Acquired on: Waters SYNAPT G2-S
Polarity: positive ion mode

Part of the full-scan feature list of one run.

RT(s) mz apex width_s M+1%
6 606.009 5.6e2 2 -
6 409.248 6.5e2 3 -
8 472.520 6.4e2 3 -
8 716.001 8.2e2 4 -
8 554.013 8.3e2 7 -
8 270.688 7.1e2 3 -
9 1193.995 7.9e2 2 19
9 550.018 6.9e2 12 -
9 604.017 5.7e2 7 -
9 1033.002 6.8e2 1 -
9 471.519 6.6e2 4 -
9 324.180 6.2e2 7 -
9 662.013 7.0e2 3 -
9 1197.988 5.9e2 7 -
9 257.129 5.6e2 3 -
10 606.014 7.3e2 11 -
10 309.185 6.4e2 2 -
10 472.521 6.6e2 5 -
10 223.046 5.9e2 2 -
10 336.027 7.5e2 5 -
10 360.197 6.3e2 2 -
10 463.211 5.8e2 6 -
11 505.009 7.5e2 10 -
11 191.624 7.4e2 3 -
11 554.013 9.3e2 5 -
11 473.517 6.3e2 6 -
11 1194.002 6.0e2 2 -
11 492.246 5.7e2 2 -
13 658.015 1.2e3 6 -
13 422.203 5.8e2 3 -
13 553.015 5.9e2 8 -
14 198.632 8.0e2 4 -
18 125.099 6.0e2 1 -
19 503.015 9.4e2 2 -
19 1193.995 5.6e2 4 -
20 325.185 5.6e2 1 -
21 606.014 6.2e2 1 -
21 712.011 9.3e2 2 -
22 1193.991 6.4e2 2 -
22 274.662 7.5e2 1 -
22 268.158 7.6e2 2 -
22 175.613 6.6e2 1 32
23 479.205 8.6e2 2 -
23 445.018 6.4e2 2 -
23 360.193 6.3e2 2 -
23 446.232 6.2e2 2 -
23 1194.000 5.9e2 1 -
23 331.187 5.8e2 1 -
23 714.011 8.8e2 3 -
24 495.025 8.5e2 2 -
24 1194.002 5.7e2 1 -
25 552.019 6.0e2 2 -
26 421.202 7.7e2 1 -
26 445.021 5.8e2 3 -
29 662.010 8.0e2 7 -
29 446.231 7.9e2 7 -
30 608.008 6.1e2 9 -
30 315.113 5.8e2 5 -
30 472.516 6.6e2 3 -
30 656.016 6.3e2 6 -
30 715.999 6.2e2 4 -
30 1191.995 5.7e2 8 -
30 479.205 1.2e3 12 -
30 393.020 1.1e3 8 -
30 609.011 9.3e2 2 -
30 710.012 5.6e2 5 -
31 175.611 8.7e2 5 -
31 421.203 7.9e2 8 -
31 336.027 6.1e2 5 -
31 1192.003 6.8e2 2 -
32 556.010 6.9e2 3 -
32 198.631 6.3e2 11 -
32 395.017 5.9e2 8 -
33 324.181 6.2e2 3 -
33 450.012 1.1e3 16 -
33 505.009 6.4e2 11 -
33 717.002 1.1e3 4 -
33 268.660 6.0e2 1 -
34 238.624 1.3e3 10 -
34 606.013 1.1e3 5 -
34 1193.993 8.1e2 4 -
34 1034.999 5.9e2 2 30
34 495.024 1.3e3 17 -
34 550.019 8.6e2 10 -
34 500.016 7.2e2 4 -
34 604.016 5.7e2 2 -
34 714.003 1.3e3 2 -
34 442.025 1.3e3 16 -
34 360.193 1.0e3 10 28
34 205.147 9.9e2 7 -
34 227.122 8.2e2 16 -
35 150.102 7.6e2 4 -
35 325.186 6.1e2 5 -
35 308.685 9.1e2 9 -
35 69.029 7.5e2 2 -
35 471.520 6.7e2 2 -
36 274.660 1.2e3 9 -
36 446.234 1.1e3 7 -
36 603.019 1.0e3 10 -
36 1033.003 6.0e2 3 -
36 205.648 5.6e2 1 -
36 609.009 1.3e3 13 -
36 333.122 8.0e2 16 -
36 257.130 6.1e2 3 -
36 710.014 5.7e2 5 -
36 1195.991 5.9e2 10 -
36 554.018 6.6e2 2 -
36 473.514 5.9e2 5 -
37 338.024 1.1e3 15 -
37 245.126 8.5e2 4 -
37 191.624 5.7e2 5 -
37 662.007 9.4e2 6 -
37 445.021 7.2e2 10 -
37 656.017 6.0e2 9 -
38 391.023 8.6e2 10 -
38 551.016 6.0e2 2 -
38 1193.996 6.2e2 6 -
38 553.017 5.9e2 6 -
38 472.518 6.5e2 6 -
38 491.239 9.3e2 9 -
38 239.122 6.1e2 9 -
39 552.018 1.2e3 4 -
39 662.012 1.0e3 6 -
39 709.014 8.2e2 2 -
39 716.001 8.0e2 8 -
39 447.017 7.3e2 9 -
39 200.113 8.6e2 13 -
39 553.014 6.7e2 3 -
40 421.204 8.3e2 4 32
40 172.104 6.0e2 4 -
40 125.098 1.2e3 14 -
42 340.021 1.0e3 17 -
42 472.515 5.6e2 5 -
42 331.190 1.1e3 4 51
45 244.623 1.2e3 1 -
45 331.186 5.7e2 1 -
45 274.159 1.2e3 6 -
45 605.017 1.2e3 2 -
46 268.159 8.5e2 2 -
47 605.012 1.3e3 1 42
47 360.192 7.1e2 1 -
48 205.147 5.9e2 5 -
48 656.016 6.7e2 1 -
49 450.011 8.7e2 1 -
52 716.008 7.6e2 1 -
52 340.022 6.1e2 4 -
52 245.126 5.9e2 3 -
53 658.020 6.6e2 3 -
55 606.014 6.8e2 4 -
55 709.015 5.8e2 9 -
57 292.115 8.5e2 3 -
57 325.187 6.0e2 4 -
58 450.006 6.2e2 3 -
58 712.010 1.3e3 12 -
58 393.020 9.9e2 2 23
58 716.003 8.1e2 4 -
58 338.024 1.3e3 6 -
58 365.181 8.6e2 2 -
58 175.612 7.9e2 10 25
58 550.020 7.8e2 7 -
58 447.016 5.7e2 10 -
58 448.218 5.7e2 6 -
59 360.192 1.1e3 5 -
59 715.014 1.1e3 1 -
59 205.147 1.0e3 5 -
59 268.159 9.4e2 3 -
59 505.008 6.6e2 5 -
59 660.011 1.2e3 17 -
59 491.240 1.1e3 16 -
59 200.112 8.3e2 4 -
59 471.519 7.4e2 6 -
59 315.112 6.4e2 2 -
59 239.124 5.7e2 2 -
59 1191.995 6.1e2 5 -
59 717.009 8.6e2 3 -
59 360.198 5.9e2 3 -
60 662.008 1.2e3 8 -
60 472.521 7.2e2 2 -
61 336.027 7.2e2 15 -
61 1195.999 7.1e2 3 -
61 556.010 6.9e2 7 -
61 713.509 5.6e2 1 45
61 331.187 8.4e2 9 -
62 500.015 6.5e2 4 -
62 498.019 6.0e2 2 -
62 257.129 6.4e2 5 -
63 421.203 9.2e2 10 -
63 446.232 1.1e3 4 -
63 238.624 8.5e2 10 -
63 268.161 6.6e2 2 -
63 717.003 1.0e3 11 -
63 656.022 7.4e2 3 -
64 268.158 1.1e3 1 -
64 450.013 1.1e3 16 -
64 710.011 8.1e2 1 -
64 445.020 8.0e2 14 -
64 1193.997 5.8e2 3 -
64 274.659 1.1e3 6 40
64 408.136 5.6e2 3 -
64 308.684 7.1e2 6 -
65 500.012 6.3e2 6 -
65 315.204 5.7e2 3 -
65 656.014 6.8e2 2 -
65 717.000 9.7e2 2 -
65 550.020 9.2e2 10 -
66 148.001 6.6e2 3 -
66 500.017 7.9e2 5 -
66 609.009 1.1e3 19 -
66 658.010 9.6e2 2 -
66 709.019 5.7e2 6 -
70 472.517 7.2e2 10 -
70 710.014 6.8e2 6 -
70 608.012 6.1e2 4 -
70 714.500 5.8e2 6 -
70 717.009 9.1e2 3 -
70 409.250 6.1e2 7 39
70 656.016 6.4e2 3 36
70 1034.996 6.0e2 5 49
71 447.018 9.4e2 4 -
72 604.014 7.0e2 3 -
72 200.114 1.0e3 2 -
73 1195.990 8.8e2 8 -
73 606.014 7.7e2 5 -
73 472.521 7.9e2 5 -
73 336.027 6.0e2 2 -
73 150.101 6.0e2 4 -
73 389.027 5.8e2 1 -
74 245.125 7.0e2 1 -
74 710.021 6.6e2 1 -
74 325.187 6.3e2 6 -
74 603.018 1.2e3 8 -
75 315.203 7.1e2 4 -
75 448.219 6.8e2 3 -
75 551.020 6.0e2 4 -
76 717.002 1.0e3 13 -
76 446.233 9.8e2 2 -
76 709.016 7.7e2 21 -
77 479.207 1.2e3 4 -
77 500.014 6.2e2 5 -
78 498.019 6.5e2 1 -
79 606.015 8.7e2 13 -
80 445.019 5.7e2 13 -
82 662.008 1.1e3 12 -
82 606.018 9.4e2 3 -
82 391.026 7.9e2 4 -
82 553.013 7.8e2 7 -
82 1193.995 6.3e2 7 -
83 658.014 1.1e3 8 27
83 717.006 1.0e3 6 -
83 472.518 9.8e2 5 -
83 227.122 1.0e3 4 -
83 395.016 7.2e2 9 -
83 1195.993 7.5e2 5 -
83 410.252 6.8e2 4 -
84 554.015 1.1e3 7 -
84 343.195 5.8e2 1 -
84 450.013 1.0e3 10 -
84 716.005 1.0e3 4 -
84 505.011 7.0e2 3 -
84 456.271 7.0e2 3 -
84 387.218 6.7e2 2 -
84 311.171 7.4e2 6 -
84 550.015 6.3e2 5 -
85 366.177 1.2e3 4 29
85 413.234 5.7e2 4 -
85 365.182 1.2e3 9 -
85 313.188 1.2e3 5 23
85 257.130 1.1e3 4 -
85 391.023 1.0e3 38 -
85 371.225 8.8e2 5 -
85 451.256 8.4e2 5 -
85 350.180 7.6e2 5 -
85 327.177 7.4e2 5 -
85 283.153 6.7e2 3 -
85 256.081 5.7e2 4 -
86 361.150 1.1e3 9 -
86 373.204 8.5e2 4 -
86 463.210 8.2e2 10 -
86 130.076 7.0e2 7 -
86 310.184 6.5e2 8 -
86 388.149 5.7e2 7 -
88 325.187 1.1e3 8 28
88 69.029 1.1e3 10 -
88 359.135 1.1e3 6 -
88 477.224 9.6e2 6 -
88 198.632 7.7e2 7 -
88 197.114 7.7e2 6 -
88 147.999 6.2e2 8 -
88 503.248 6.1e2 9 -
88 325.133 5.6e2 7 -
88 324.182 8.0e2 11 -
88 359.695 6.5e2 4 -
88 146.078 6.4e2 4 -
89 258.095 8.4e2 8 -
89 309.186 6.2e2 7 -
89 275.161 6.0e2 6 -
89 216.052 5.6e2 9 -
89 331.689 8.6e2 8 -
89 165.009 5.7e2 9 -
90 292.116 8.9e2 12 -
90 422.203 8.4e2 7 -
90 408.137 6.2e2 11 44
91 239.123 1.3e3 7 -
91 238.625 1.2e3 14 -
91 148.002 8.7e2 12 -
91 228.166 1.0e3 10 -
91 712.014 8.0e2 11 -
91 492.242 8.0e2 8 -
91 205.648 6.5e2 5 -
91 308.684 1.3e3 7 -
91 402.704 8.8e2 2 40
95 308.686 1.3e3 5 -
95 495.019 5.7e2 4 -
96 268.660 6.3e2 2 -
97 445.020 7.7e2 8 -
97 270.689 7.3e2 5 -
97 550.019 7.2e2 8 -
98 360.195 7.2e2 6 -
98 472.518 6.3e2 2 -
99 450.012 8.2e2 7 -
99 245.126 7.4e2 2 -
99 150.101 6.4e2 1 -
99 709.017 6.9e2 2 64
99 609.010 1.2e3 6 -
99 308.683 6.9e2 2 -
99 658.014 1.3e3 17 -
101 500.017 6.4e2 6 -
101 1197.995 5.9e2 1 -
101 471.519 8.4e2 1 -
101 479.204 1.1e3 5 -
101 365.184 6.4e2 1 -
101 340.021 1.2e3 4 -
102 442.025 1.3e3 9 -
102 446.235 8.2e2 3 -
102 1192.002 7.7e2 1 -
102 716.005 7.1e2 11 -
103 447.017 7.6e2 4 -
103 604.016 5.6e2 2 -
104 554.014 1.0e3 13 -
104 227.121 7.3e2 13 -
104 709.020 6.8e2 6 -
105 553.015 6.5e2 5 -
105 656.018 7.7e2 6 -
105 422.202 5.8e2 1 -
105 238.625 9.0e2 7 -
105 472.518 7.1e2 2 -
106 479.206 1.2e3 4 -
106 1193.998 6.7e2 7 -
106 198.633 5.8e2 6 -
106 1195.993 7.3e2 3 -
106 331.189 7.0e2 5 -
106 245.126 6.2e2 5 -
109 150.101 6.0e2 3 -
109 710.014 5.8e2 6 -
110 205.147 8.2e2 6 33
111 473.517 6.7e2 1 -
111 505.009 5.6e2 2 -
112 709.015 6.1e2 2 -
113 605.020 7.9e2 2 -
114 658.008 6.0e2 2 -
115 554.016 7.1e2 1 -
115 604.018 6.2e2 1 -
115 274.660 6.2e2 4 -
115 292.117 5.9e2 4 -
115 69.029 8.6e2 3 -
115 315.205 7.2e2 2 -
115 471.520 8.4e2 2 -
116 340.022 5.6e2 2 -
116 450.016 6.0e2 1 -
116 331.189 6.1e2 5 -
116 150.102 6.2e2 3 -
117 556.006 5.8e2 5 -
117 175.614 7.6e2 1 -
118 495.027 7.0e2 4 -
122 268.159 9.9e2 5 -
122 238.623 6.6e2 7 -
122 710.012 6.1e2 2 -
122 360.195 9.1e2 3 -
122 1193.989 6.2e2 1 -
122 656.021 5.9e2 4 -
123 245.126 7.0e2 6 -
123 662.006 8.9e2 5 -
124 716.005 1.0e3 6 -
124 448.218 7.4e2 8 -
125 292.117 6.5e2 2 -
126 473.520 5.7e2 3 -
126 422.203 5.7e2 4 -
126 472.519 6.3e2 9 -
126 421.204 1.1e3 5 -
126 227.122 7.1e2 10 -
126 550.017 9.4e2 2 -
126 659.012 6.1e2 1 -
127 662.009 1.1e3 12 -
127 409.251 7.6e2 2 -
127 148.001 5.7e2 2 -
127 1197.986 5.6e2 6 -
127 125.098 1.1e3 39 -
127 714.506 8.1e2 2 -
127 1190.005 5.7e2 1 -
127 274.660 7.9e2 13 -
